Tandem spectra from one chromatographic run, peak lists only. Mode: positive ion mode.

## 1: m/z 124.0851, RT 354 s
  124.0870   100
  90.9490   2
  83.0596   2
  115.9660   2
  102.9700   2
  84.9591   1

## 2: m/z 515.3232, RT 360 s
  515.3188   100
  313.2637   16
  184.0789   14
  501.3472   13
  430.2388   12
  200.9434   11
  468.8987   11
  125.1322   10
  349.1272   10
  95.0202   10
  422.1853   9
  511.7583   9
  141.0916   8
  265.1413   8
  474.1127   8
  75.0267   8
  160.9956   8
  133.0622   7
  255.1357   7
  282.1003   7
  288.9384   7
  95.0863   7
  146.9835   7
  368.8298   7
  161.1272   7
  365.1336   7
  484.3607   6
  341.3033   6

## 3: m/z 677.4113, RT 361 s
  365.1387   100
  337.1057   55
  677.4075   48
  365.0992   13
  366.1434   12
  631.3976   11
  184.0704   8
  338.1112   7
  538.5329   7
  119.0500   6
  437.0536   6
  450.5205   6
  280.9945   6
  138.0513   5
  498.2235   5
  177.0317   5
  391.2100   5
  519.2395   5
  576.0299   5
  650.7929   5
  134.9998   4
  537.4927   4
  573.3464   4
  562.1138   4
  632.4003   4
  675.4648   4
  189.1150   4
  421.1360   4

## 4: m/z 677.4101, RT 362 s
  365.1383   100
  677.4183   45
  337.1046   45
  338.1180   16
  336.9882   7
  516.2183   7
  366.1393   7
  482.7672   7
  380.9408   6
  262.0918   6
  302.9103   6
  313.9604   6
  147.0954   5
  295.9248   5
  438.3700   5
  226.1236   5
  472.1763   5
  498.2784   5
  592.2512   5
  140.0388   5
  331.1472   5
  361.2290   5
  168.0393   5
  293.9998   5
  378.3300   4
  450.1982   4
  671.7587   4
  334.9302   4

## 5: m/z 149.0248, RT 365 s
  149.0235   100
  105.0315   60
  122.0789   21
  131.0270   16
  122.9095   15

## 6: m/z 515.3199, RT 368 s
  459.2455   100
  104.1049   63
  313.2714   36
  460.2443   31
  513.2931   18
  285.0038   14
  273.8977   12
  203.0496   11
  123.0426   10
  85.0293   10
  340.1807   9
  146.9851   9
  425.6714   9
  385.2719   9
  369.3506   8
  311.0238   8
  315.1627   8
  455.7924   8
  513.4875   8
  513.3901   8
  314.2800   7
  415.7809   7
  238.1113   7
  381.1135   7
  461.2435   7
  512.2668   7
  513.0994   7
  299.0178   6

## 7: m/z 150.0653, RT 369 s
  105.0344   100
  150.0647   54
  106.0392   20
  81.0328   17

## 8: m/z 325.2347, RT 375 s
  325.2331   100
  86.0960   13
  183.0822   11
  112.0267   9
  244.1254   9
  129.0592   7
  80.9458   7
  95.0859   7
  162.0991   7
  182.1053   7
  183.1100   7
  259.2107   7
  323.1486   6
  168.9771   6
  307.2588   6
  210.1399   5
  220.0624   5
  281.0384   5
  77.0049   5
  104.9956   5
  158.0883   5
  323.2489   5
  323.1807   5

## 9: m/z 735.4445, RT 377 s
  184.0735   100
  689.4457   53
  185.0784   46
  732.5734   38
  733.5761   38
  476.2749   30
  731.4874   29
  285.2970   25
  311.1807   25
  421.3301   25
  86.0976   24
  262.9274   24
  732.5191   23
  144.9344   22
  321.1429   22
  403.1396   21
  405.1820   19
  435.1364   19
  571.0249   19
  670.8586   19
  732.2151   18
  564.0071   18
  733.5394   18
  283.2156   17
  359.8633   17
  377.1457   17
  631.3951   17
  691.4615   17

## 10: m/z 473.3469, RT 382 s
  473.3449   100
  433.2213   16
  108.0850   11
  393.2405   11
  257.0257   10
  206.8907   10
  345.2296   10
  282.8623   9
  330.3031   9
  359.1159   8
  305.2223   8
  85.0258   8
  212.0391   8
  352.1106   8
  257.1298   8
  303.1712   8
  173.1104   7
  363.2760   7
  272.9137   7
  285.1780   7
  415.1595   7
  203.0883   7
  325.0497   7
  215.0183   6
  225.1062   6
  425.1522   6
  305.1811   6
  397.2628   6

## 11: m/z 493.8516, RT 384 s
  184.0723   100
  104.1075   25
  124.9977   14
  353.3050   9
  97.1037   8
  117.0890   7
  478.3114   7
  215.0173   6
  398.9881   5
  86.0960   4
  256.9402   4
  436.2241   4
  444.2896   4
  185.0847   4
  360.1375   4
  118.9210   4
  126.0026   4
  232.9172   4
  313.2747   4
  338.0722   4
  381.9992   4
  476.3181   4
  90.9674   4
  111.0925   4
  295.1594   4
  202.0482   4
  243.0139   4
  97.0512   3

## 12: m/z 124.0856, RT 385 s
  124.0871   100
  109.0456   4
  84.9589   3
  110.0192   3
  82.0639   3
  83.0590   2
  107.0618   2
  84.0429   2
  90.9464   2

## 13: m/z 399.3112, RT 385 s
  399.3054   100
  85.0285   17
  378.0052   12
  337.1003   11
  341.2191   10
  177.1623   10
  366.2997   9
  377.9717   9
  333.9458   9
  293.1724   8
  381.2675   8
  387.0055   8
  365.0612   8
  141.0186   7
  262.9295   7
  96.0901   6
  276.0845   6
  285.0656   6
  347.0079   6
  397.2905   6

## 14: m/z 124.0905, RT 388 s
  124.0873   100
  113.9659   2

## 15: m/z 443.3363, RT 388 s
  443.3360   100
  176.9935   12
  356.8657   10
  85.0295   9
  137.0937   8
  300.2337   8
  373.2508   8
  382.6721   8
  203.2579   8
  235.1352   8
  295.2665   8
  97.0617   7
  103.0514   7
  123.0799   7
  300.2609   7
  426.2888   7
  299.2627   6
  142.9450   6
  156.8891   6
  178.9882   6
  423.3919   6
  441.3081   6
  265.2023   6
  81.0709   5
  370.1200   5
  389.9584   5
  219.2109   5
  394.9215   5

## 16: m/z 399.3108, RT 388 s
  399.3114   100
  103.0146   8
  199.0865   8
  295.9687   5
  337.0999   5
  382.3172   5
  389.1765   5
  271.2231   4
  397.2529   4
  219.0016   4
  173.0910   4
  215.0206   4
  265.9395   4
  339.2329   4
  144.0989   4
  191.0265   4
  338.1706   4
  283.2597   4
  315.1590   4
  357.2111   4
  235.1007   4
  274.0096   4
  301.1032   4
  85.0287   3
  149.1306   3
  259.0835   3
  275.0518   3
  216.0257   3

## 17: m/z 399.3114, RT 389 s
  399.3087   100
  381.3227   10
  85.0296   6
  151.1077   6
  367.0142   6
  237.2245   5
  163.1334   5
  193.1600   5
  379.3310   5
  379.8654   5
  79.0538   4
  351.6843   4
  350.9641   4
  293.1707   4
  397.2494   4
  280.1094   4
  115.0285   4
  329.9744   4
  333.1642   4
  397.2066   4
  113.9598   3
  297.2925   3
  337.0958   3
  137.0587   3
  144.1015   3
  239.2360   3
  287.0366   3
  353.9543   3

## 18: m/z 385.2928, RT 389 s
  385.2915   100
  327.6839   8
  316.1939   8
  383.1032   8
  223.0619   7
  280.2316   7
  357.2323   6
  163.0654   6
  183.0512   6
  342.1771   6
  383.3297   6
  247.0843   5
  270.9596   5
  253.1038   5
  350.2182   5
  367.3481   5

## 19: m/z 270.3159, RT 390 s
  270.3190   100
  229.0256   11
  229.0734   10
  135.0014   9
  253.2083   9
  198.9925   7
  127.1491   7
  215.1010   5
  251.1642   5

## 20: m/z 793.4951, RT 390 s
  793.4919   100
  790.5565   20
  599.9275   13
  747.5126   12
  789.5349   11
  299.1495   10
  577.2969   9
  345.2534   9
  791.0060   9
  270.9806   8
  434.8011   8
  349.0558   8
  279.9737   8
  309.1153   8
  85.1038   7
  323.2361   7
  476.2496   7
  333.0331   7
  337.1001   7
  184.0671   7
  343.0675   7
  790.4854   7
  510.4570   7
  213.1204   6
  291.9230   6
  602.0305   6
  689.4313   6
  203.0056   6

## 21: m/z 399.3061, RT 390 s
  399.3039   100
  137.0583   8
  341.2735   8
  109.1013   7
  311.9213   7
  391.0142   7
  313.2726   7
  382.3355   7
  397.3664   6
  246.9217   6
  379.3236   6
  397.2378   6
  377.0081   5
  85.0305   5
  271.1223   5
  340.2351   5
  381.2787   5
  159.1148   5
  345.9977   5
  247.0865   4
  275.0446   4
  298.9887   4
  201.1638   4
  357.1763   4
  136.0844   4
  226.0139   4
  330.1300   4
  363.1786   4

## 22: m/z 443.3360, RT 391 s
  443.3349   100
  165.0933   24
  441.3286   10
  85.1043   8
  139.0791   7
  399.2141   7
  101.0602   7
  130.0458   7
  170.9898   6
  299.1447   6
  137.0984   6
  382.1402   6
  372.9327   5
  175.0284   5
  177.0738   5
  269.9343   5
  441.2093   5
  186.0870   4
  267.1908   4
  435.0683   4
  337.9682   4
  182.0782   4
  311.1886   4
  95.9661   4
  440.1449   4

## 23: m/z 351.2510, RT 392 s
  351.2498   100
  305.1458   12
  302.2104   10
  184.0700   10
  99.0456   9
  79.0564   9
  333.3363   9
  334.3345   8
  349.1487   7
  292.2655   7
  106.0359   6
  335.3170   6
  349.1880   6
  305.2286   6
  330.1972   6
  201.9893   6
  268.0961   6
  151.0784   5
  164.9294   5
  284.9954   5

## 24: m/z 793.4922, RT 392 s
  793.4911   100
  789.5312   18
  87.0432   18
  747.5000   14
  233.9759   12
  337.1232   11
  691.4736   11
  247.2318   10
  247.9531   10
  325.2543   10
  743.8159   10
  219.0964   10
  341.2214   9
  477.3004   9
  504.1842   9
  790.4947   9
  235.9612   8
  509.4640   8
  701.2524   8
  327.1614   8
  352.2000   8
  433.0457   8
  790.5354   8
  408.9567   8
  449.8049   7
  385.1122   7
  571.9200   7
  608.8140   7

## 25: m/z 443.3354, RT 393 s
  443.3370   100
  113.0557   7
  294.1231   6
  392.2626   6
  116.0745   5
  440.3266   5
  182.1302   5
  425.0676   4
  119.0486   4
  101.0222   4
  225.0215   4
  229.0132   4
  280.1097   4
  441.1452   4
  245.9783   4
  208.9689   4
  424.3590   4
  123.0451   3
  127.0965   3
  177.0275   3
  247.0263   3
  295.1495   3

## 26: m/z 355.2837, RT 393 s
  313.2957   100
  295.1687   82
  252.2513   78
  99.0553   76
  288.9305   76
  181.0722   74
  77.0061   60
  82.9499   54
  159.0077   48
  220.9403   48
  349.3157   48
  253.1387   44
  315.9298   44
  233.0703   40
  281.2500   40
  270.1632   38
  331.3036   36
  329.0100   32

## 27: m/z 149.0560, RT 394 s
  149.0600   100
  105.0338   37
  95.0499   5
  110.0784   4

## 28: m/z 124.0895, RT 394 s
  124.0869   100
  108.0799   2
  113.9618   2
  84.1100   2
  84.0647   2
  107.0542   2
  84.0428   2

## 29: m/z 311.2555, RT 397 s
  311.2544   100
  131.0650   11
  138.0555   9
  211.1415   9
  208.1238   9
  229.9784   9
  282.1932   8
  85.0998   7
  248.0287   7
  209.1350   7
  309.2044   7
  309.0312   7
  149.0555   6
  204.0876   5
  295.2310   5
  245.9861   5
  306.1340   5

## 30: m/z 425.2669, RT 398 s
  425.2638   100
  180.9904   5
  408.3227   4
  423.2438   4
  163.1556   4
  365.1599   4
  374.7644   3
  293.1883   3
  367.1902   3
  233.0355   3
  111.0833   3
  215.0217   3
  198.9928   3
  239.0978   3
  204.0820   3
  374.2579   3
  371.1581   3
  89.0636   3
  423.1970   3
  288.9088   2
  134.9825   2
  197.1329   2
  300.8991   2
  254.2496   2
  355.2614   2
  224.8873   2
  237.0537   2
  105.0366   2

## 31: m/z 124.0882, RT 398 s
  124.0873   100
  83.0607   2

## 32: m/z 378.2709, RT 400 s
  378.2715   100
  195.1250   50
  234.1031   32
  121.1001   30
  371.3151   27
  133.0925   26
  107.0924   26
  159.1176   25
  204.1583   25
  119.0847   24
  212.0544   23
  113.0584   22
  203.1752   21
  111.0796   20
  159.0983   20
  307.1422   20
  203.1343   19
  376.3102   19
  335.2617   18
  166.0782   17
  163.1140   16
  320.1207   15
  359.2300   15
  99.9803   15

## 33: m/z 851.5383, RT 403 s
  851.5375   100
  377.2676   23
  87.0400   21
  847.5989   17
  848.5743   13
  805.5370   11
  347.0993   11
  472.1967   11
  323.0464   10
  366.1530   9
  748.4708   9
  460.0671   8
  377.2171   8
  411.1952   8
  495.2206   8
  572.2689   8
  147.0201   8
  242.1523   8
  444.1325   8
  496.3064   7
  804.1973   7
  207.0200   7
  660.9829   7
  140.9961   7
  304.9144   7
  313.1938   7
  513.0312   7
  337.1196   6

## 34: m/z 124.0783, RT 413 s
  83.0606   100
  84.0467   49

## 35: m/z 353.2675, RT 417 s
  353.2653   100
  184.0695   11
  189.0095   9
  109.1049   6
  158.9606   6
  217.0854   6
  311.1868   6
  97.0464   5
  331.2079   5
  98.1062   5
  295.1256   5
  329.1718   5
  151.0536   4
  203.1343   4
  145.0157   4
  151.0710   4
  351.2849   4
  351.2469   4
  349.3105   3

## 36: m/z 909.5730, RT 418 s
  909.5814   100
  905.6211   15
  87.0616   10
  668.9549   10
  863.5616   9
  206.1210   9
  641.3243   9
  327.0524   8
  299.1937   8
  802.3851   8
  861.0920   8
  245.1433   8
  169.0285   7
  279.9836   7
  185.9938   7
  186.9935   7
  654.1586   7
  841.3248   7
  87.0442   6
  275.1214   6
  161.0407   6
  526.2676   6
  821.4960   6
  907.6000   6
  323.8425   6
  337.0888   6
  463.2176   6
  777.5423   6

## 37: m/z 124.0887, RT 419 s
  124.0868   100
  84.0458   2
  83.0591   1
  106.0332   1
  107.0605   1

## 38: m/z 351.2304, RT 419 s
  351.2315   100
  282.1204   13
  349.2011   13
  89.0483   10
  349.2330   10
  328.1556   10
  156.9879   9
  329.2461   9
  132.0712   9
  175.0341   8
  314.2784   8
  333.1668   8
  330.2538   8
  184.0739   7
  331.6926   7
  169.0791   6
  312.1733   6
  289.1631   6
  293.1841   6
  311.1874   6
  139.0962   6
  186.0931   6
  304.2703   6
  327.1711   6
  331.3085   6
  93.0704   5
  240.0874   5
  151.0984   5

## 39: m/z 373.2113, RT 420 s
  373.2120   100
  117.0789   10
  298.7980   9
  149.0620   8
  149.0398   7
  303.1653   7
  95.0854   7
  370.8998   7
  85.0262   6
  330.1942   6
  331.9853   6
  97.1012   6
  241.1636   6
  330.2465   6
  77.0062   5
  301.2480   5
  313.2388   5
  201.1260   5
  281.1399   4
  325.1794   4

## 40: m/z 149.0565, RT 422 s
  149.0595   100
  105.0319   41
  109.0470   11
  108.0462   8
  106.9626   5

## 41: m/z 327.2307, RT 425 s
  327.2332   100
  137.0645   9
  148.0862   8
  80.0249   7
  255.1184   6
  311.2361   6
  121.0428   6
  149.0570   6
  289.1445   6
  310.2190   6
  179.1767   6
  101.1069   6
  130.8481   6
  175.1436   5
  265.1808   5
  284.0816   5
  156.9992   5
  165.1086   5
  198.0851   5
  325.0232   5
  325.2834   4

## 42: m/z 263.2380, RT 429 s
  263.2397   100
  245.2280   45
  109.1024   23
  95.0861   23
  135.1166   22
  81.0693   20
  93.0718   18
  203.1811   18
  110.1068   17
  149.1324   16
  123.1193   15
  165.1675   15
  79.0522   13
  246.2285   13
  147.1159   13
  121.1012   12
  189.1594   10
  139.1131   8
  176.1559   7
  107.0878   7
  109.0577   7
  111.0794   6
  125.1344   6
  191.1793   6
  155.1425   6
  136.1142   6
  161.1372   6
  175.1445   6

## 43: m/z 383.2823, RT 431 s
  381.1857   100
  133.0819   65
  296.2853   65
  228.0891   61
  203.0075   57
  325.2027   55
  121.0630   49
  183.9991   47
  222.1205   47
  255.0638   47
  328.0009   47
  87.0495   45
  279.2426   45
  337.2063   45
  150.0668   43
  364.9753   43
  355.0973   39
  128.1154   37
  267.0805   37
  296.2598   37
  364.2571   33
  381.1292   33
  296.1718   31

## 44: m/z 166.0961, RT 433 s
  166.0991   100
  124.0885   62
  120.9603   5
  143.9954   5
  125.0868   4
  148.1116   4
  107.0539   4
  125.0689   3

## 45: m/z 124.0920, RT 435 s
  84.0585   100
  84.9589   100
  83.0584   87

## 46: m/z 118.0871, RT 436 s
  118.0865   100
  100.1062   3

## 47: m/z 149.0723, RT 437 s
  105.0339   100
  130.0888   26
  106.0308   21
  133.0670   18
  104.0461   15

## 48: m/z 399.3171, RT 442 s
  80.9482   100
  381.2849   90
  380.3257   85
  134.1058   72
  138.9044   64
  209.1126   64
  289.2506   59
  128.9509   56
  281.1040   56
  338.0833   56
  355.0299   56
  339.2143   54
  378.1052   54
  82.9458   51
  149.0466   51
  148.0179   49
  195.8917   49
  233.0190   49
  338.2710   46
  323.1798   41

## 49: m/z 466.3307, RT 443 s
  466.3347   100
  294.3188   40
  312.3261   29
  295.3314   21
  337.1079   14
  206.8914   12
  409.2081   12
  167.0469   10
  325.2171   10
  155.0089   10
  167.1049   10
  211.1041   10
  83.0823   9
  410.1941   9
  464.3113   9
  380.8464   8
  339.2546   8
  210.0267   8
  299.2339   8
  183.2092   7
  325.2808   7
  146.0606   7
  306.8535   7
  344.2049   7
  380.2300   7
  233.1210   6
  307.9709   6
  199.2270   6

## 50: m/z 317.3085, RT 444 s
  149.0600   100
  150.0621   24
  93.0559   21
  173.1485   11
  257.1602   9
  127.1462   8
  86.1056   7
  97.1012   7
  229.1362   7
  106.0369   7
  213.0937   7
  75.0488   6
  127.1323   6
  315.1943   6
  184.8955   5
  105.0353   5
  274.1067   5
  75.0355   5
  207.1225   5
  298.1624   5
  190.0241   4
  237.1205   4
  271.1049   4

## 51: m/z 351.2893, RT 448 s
  351.2895   100
  349.1777   9
  151.8308   6
  225.1122   4
  155.1016   4
  305.6933   4
  305.1678   4
  221.0760   4
  223.0913   4
  293.7042   3
  241.0786   3
  333.3021   3
  181.0700   3
  149.0597   3
  304.1330   3
  216.9230   3
  165.0925   3
  226.9544   3
  230.0597   2
  349.2708   2
  184.0753   2
  267.1388   2

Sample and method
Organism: Homo sapiens
Instrument: impact
Time: day 0
Method: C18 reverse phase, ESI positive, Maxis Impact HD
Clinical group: healthy
Material: feces
Extract: ethanol-water (9:1)
Data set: Malawi Legume Study
